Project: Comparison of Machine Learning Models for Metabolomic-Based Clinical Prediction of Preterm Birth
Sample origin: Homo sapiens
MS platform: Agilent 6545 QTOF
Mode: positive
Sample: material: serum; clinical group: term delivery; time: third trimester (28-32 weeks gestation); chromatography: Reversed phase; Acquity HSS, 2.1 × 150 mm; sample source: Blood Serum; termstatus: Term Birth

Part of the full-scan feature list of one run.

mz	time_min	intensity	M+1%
152.069	2.75	6.2e2	-
180.102	2.76	5.6e2	-
190.143	2.77	9.2e2	-
187.094	2.77	1.5e3	-
186.074	2.77	1.1e3	-
139.075	2.77	6.5e2	-
193.047	2.78	5.1e2	-
217.104	2.79	9.1e2	-
242.099	2.79	5.7e2	-
205.045	2.79	2.4e3	-
120.531	2.79	1.0e3	-
146.042	2.79	6.3e2	-
326.243	2.80	9.7e2	-
291.138	2.80	4.9e2	-
195.063	2.81	6.7e2	-
169.065	2.81	5.6e2	-
193.095	2.81	5.6e2	-
194.118	2.81	4.9e2	-
262.123	2.81	4.5e2	-
184.040	2.82	1.2e3	-
295.127	2.82	5.8e2	-
169.084	2.82	5.3e2	-
185.042	2.83	6.8e2	-
334.173	2.84	1.9e3	-
205.095	2.84	1.5e3	-
185.079	2.84	2.0e3	-
224.127	2.84	6.2e2	-
307.162	2.85	2.3e3	16
240.084	2.85	1.3e3	-
122.097	2.85	4.9e2	-
246.144	2.85	2.0e3	-
263.080	2.85	6.6e2	-
299.159	2.86	1.4e3	-
147.052	2.86	1.1e3	-
216.123	2.86	5.3e2	-
123.092	2.87	1.1e3	-
320.157	2.87	2.0e3	-
207.088	2.87	1.9e3	-
224.090	2.87	1.7e3	-
205.133	2.87	6.1e2	-
218.175	2.87	5.9e2	-
99.003	2.88	8.8e2	-
221.089	2.89	9.6e2	-
171.063	2.89	2.2e3	-
215.089	2.90	1.1e3	-
270.131	2.90	4.8e2	-
167.068	2.90	2.6e3	-
217.087	2.90	1.4e3	-
311.122	2.90	4.6e2	-
70.012	2.91	3.1e3	-
152.107	2.91	6.8e2	-
200.071	2.91	2.2e3	-
319.138	2.92	9.7e2	-
130.065	2.92	5.3e2	-
277.116	2.92	4.8e2	-
244.154	2.92	1.4e3	-
302.147	2.93	2.3e3	17
259.075	2.93	4.7e2	-
247.105	2.93	6.0e2	-
198.074	2.94	6.2e2	-
222.077	2.94	5.1e2	-
209.078	2.95	1.7e3	-
172.133	2.95	5.8e2	-
102.092	2.95	3.0e3	-
194.079	2.95	1.4e3	-
155.068	2.95	1.1e3	-
130.966	2.95	9.1e2	-
107.541	2.95	8.1e2	-
181.047	2.96	1.1e3	-
126.091	2.96	1.0e3	-
133.052	2.96	6.8e2	-
164.068	2.96	1.9e3	-
203.139	2.96	1.7e3	-
210.075	2.96	6.1e2	-
305.065	2.96	4.9e2	-
116.070	2.97	2.7e3	-
219.054	2.97	1.6e3	-
78.997	2.97	1.2e3	-
117.039	2.97	1.1e3	-
279.075	2.97	1.2e3	-
255.084	2.98	4.7e2	-
264.614	2.98	1.8e3	36
158.154	2.98	5.3e2	-
108.081	2.99	1.3e3	-
230.108	2.99	5.6e2	-
273.094	3.00	1.4e3	-
242.100	3.00	1.1e3	-
80.993	3.00	7.0e2	-
379.710	3.00	6.5e2	44
212.128	3.00	6.3e2	-
230.176	3.00	6.0e2	-
395.177	3.00	1.0e3	-
77.513	3.00	4.6e2	-
228.120	3.01	2.1e3	-
220.118	3.01	6.0e2	-
176.068	3.01	7.5e2	-
207.024	3.01	5.3e2	-
231.084	3.02	1.8e3	-
180.063	3.02	1.3e3	-
69.515	3.02	6.4e2	-
